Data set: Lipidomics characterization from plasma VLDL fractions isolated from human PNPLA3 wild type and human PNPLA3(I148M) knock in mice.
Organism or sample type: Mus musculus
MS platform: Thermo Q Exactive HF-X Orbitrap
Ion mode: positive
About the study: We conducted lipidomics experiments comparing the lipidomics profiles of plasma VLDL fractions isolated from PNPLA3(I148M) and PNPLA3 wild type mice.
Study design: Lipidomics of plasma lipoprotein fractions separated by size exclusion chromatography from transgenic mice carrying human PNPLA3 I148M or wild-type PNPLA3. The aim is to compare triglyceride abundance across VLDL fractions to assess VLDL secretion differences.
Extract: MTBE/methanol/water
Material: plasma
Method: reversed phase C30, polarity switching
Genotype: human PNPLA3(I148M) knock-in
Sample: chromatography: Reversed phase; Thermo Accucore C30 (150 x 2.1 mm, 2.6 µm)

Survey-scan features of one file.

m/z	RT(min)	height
273.257	22.79	5.6e5
213.160	22.79	4.7e5
419.315	22.79	4.6e5
336.326	22.79	4.4e5
278.269	22.79	4.2e5
271.227	22.79	4.0e5
217.195	22.79	4.0e5
701.620	22.80	1.2e7
366.321	22.80	2.8e6
349.295	22.80	1.6e6
984.878	22.80	1.5e6
424.363	22.80	8.7e5
683.609	22.80	7.2e5
239.127	22.80	5.6e5
410.348	22.81	1.8e6
350.326	22.81	1.1e6
454.374	22.81	9.9e5
493.473	22.81	4.3e5
311.045	22.84	9.7e5
773.689	22.84	9.4e5
394.350	22.86	1.9e6
890.854	22.87	4.3e5
333.188	22.87	4.0e5
255.106	22.92	1.1e6
310.235	22.96	6.3e5
250.178	22.98	1.0e6
215.079	22.98	4.9e5
254.094	22.99	5.5e5
253.091	23.08	5.7e6
267.106	23.11	5.4e6
408.308	23.21	1.5e6
285.131	23.31	1.1e6
299.110	23.33	4.4e5
409.312	23.50	4.0e5
721.586	23.59	1.1e6
709.613	23.59	5.6e5
276.107	23.61	4.2e5
1005.858	23.66	1.6e6
271.151	23.72	2.4e6
350.266	23.72	4.0e5
279.106	23.75	4.5e5
355.282	23.82	1.1e6
443.183	23.84	4.2e5
722.589	23.87	5.5e5
395.350	23.88	6.7e5
339.139	23.88	4.7e5
268.110	23.90	6.0e5
705.639	23.94	6.5e5
376.319	23.94	5.8e5
392.313	24.13	4.1e5
725.608	24.19	1.5e6
760.666	24.19	5.7e5
246.128	24.20	4.9e5
213.110	24.20	4.7e5
227.114	24.32	7.5e5
1007.864	24.33	4.2e5
283.224	24.33	4.0e5
985.884	24.42	7.6e5
408.368	24.44	5.6e5
331.112	24.47	4.6e5
374.303	24.50	4.6e5
359.167	24.51	4.0e5
406.329	24.52	4.4e5
724.605	24.54	5.6e6
786.684	24.54	5.4e5
703.631	24.55	5.8e6
1006.861	24.55	1.0e6
341.266	24.55	4.4e5
546.285	24.70	4.0e5
215.125	24.74	5.4e5
723.602	24.79	1.1e7
707.607	24.79	3.9e6
343.173	24.79	2.1e6
380.337	24.79	6.8e5
413.266	24.79	5.1e5
679.575	24.90	7.9e5
229.199	24.95	4.2e5
224.176	25.01	4.0e5
344.176	25.12	4.0e5
234.097	25.14	8.4e5
680.579	25.15	4.1e5
739.572	25.20	4.9e5
688.640	25.21	5.5e5
275.123	25.27	7.0e5
225.096	25.30	5.4e6
327.250	25.30	3.3e6
303.117	25.30	1.6e6
202.130	25.30	1.4e6
253.127	25.30	7.9e5
261.131	25.30	5.5e5
279.254	25.31	9.5e5
399.308	25.31	8.5e5
415.303	25.31	5.1e5
297.122	25.31	4.7e5
277.140	25.31	4.4e5
214.130	25.31	4.3e5
443.334	25.31	4.2e5
239.111	25.33	1.9e7
203.114	25.33	6.7e6
201.135	25.33	6.2e6
209.102	25.33	4.9e6
253.166	25.33	3.9e6
213.135	25.33	2.6e6
273.167	25.33	1.7e6
371.277	25.33	1.5e6
208.119	25.33	1.5e6
215.150	25.33	1.3e6
206.104	25.33	1.3e6
267.181	25.33	1.1e6
281.197	25.33	1.1e6
213.087	25.33	9.1e5
241.096	25.33	6.3e5
226.191	25.33	5.8e5
243.181	25.33	5.6e5
231.145	25.33	5.3e5
279.181	25.33	5.2e5
244.140	25.33	4.7e5
255.075	25.33	4.7e5
221.101	25.33	4.5e5
260.135	25.33	4.4e5
217.130	25.34	1.6e7
239.150	25.34	4.7e6
229.130	25.34	1.4e6
267.218	25.34	1.1e6
279.218	25.34	9.4e5
323.145	25.34	8.6e5
301.162	25.34	7.6e5
265.166	25.34	7.5e5
311.144	25.34	5.9e5
289.161	25.34	5.7e5
277.238	25.34	5.3e5
263.187	25.34	5.3e5
295.249	25.34	5.2e5
235.119	25.34	4.3e5
283.176	25.34	4.1e5
295.213	25.34	4.0e5
225.135	25.36	9.5e6
205.145	25.36	3.2e6
226.951	25.36	3.2e6
209.140	25.36	2.9e6
315.177	25.36	2.4e6
331.172	25.36	2.0e6
223.119	25.36	1.9e6
227.150	25.36	1.7e6
353.154	25.36	1.5e6
255.085	25.36	1.4e6
253.202	25.36	1.3e6
285.167	25.36	1.1e6
241.166	25.36	1.1e6
215.114	25.36	1.1e6
294.939	25.36	7.9e5
329.193	25.36	7.8e5
251.111	25.36	7.8e5
365.204	25.36	7.8e5
265.202	25.36	7.0e5
226.130	25.36	5.9e5
313.162	25.36	5.8e5
293.233	25.36	5.7e5
270.156	25.36	5.2e5
317.157	25.36	5.1e5
355.209	25.36	5.0e5
282.156	25.36	4.6e5
361.233	25.36	4.5e5
231.135	25.36	4.3e5
254.124	25.36	4.2e5
430.914	25.36	4.2e5
211.119	25.37	7.0e6
237.171	25.37	6.7e6
223.155	25.37	4.2e6
341.193	25.37	3.7e6
207.160	25.37	2.9e6
325.162	25.37	2.4e6
251.187	25.37	2.2e6
345.188	25.37	1.5e6
323.182	25.37	1.4e6
337.160	25.37	1.2e6
237.134	25.37	1.2e6
268.140	25.37	1.1e6
367.170	25.37	9.6e5
297.167	25.37	7.9e5
269.161	25.37	7.6e5
313.198	25.37	7.5e5
363.225	25.37	7.4e5
351.177	25.37	7.3e5
335.219	25.37	7.1e5
212.152	25.37	6.8e5
349.234	25.37	6.3e5
367.209	25.37	6.3e5
362.926	25.37	5.9e5
257.161	25.37	5.8e5
321.166	25.37	5.4e5
455.235	25.37	5.4e5
441.220	25.37	5.0e5
268.177	25.37	5.0e5
439.205	25.37	4.8e5
411.210	25.37	4.6e5
269.197	25.37	4.6e5
351.250	25.37	4.5e5
429.221	25.37	4.3e5
280.176	25.37	4.3e5
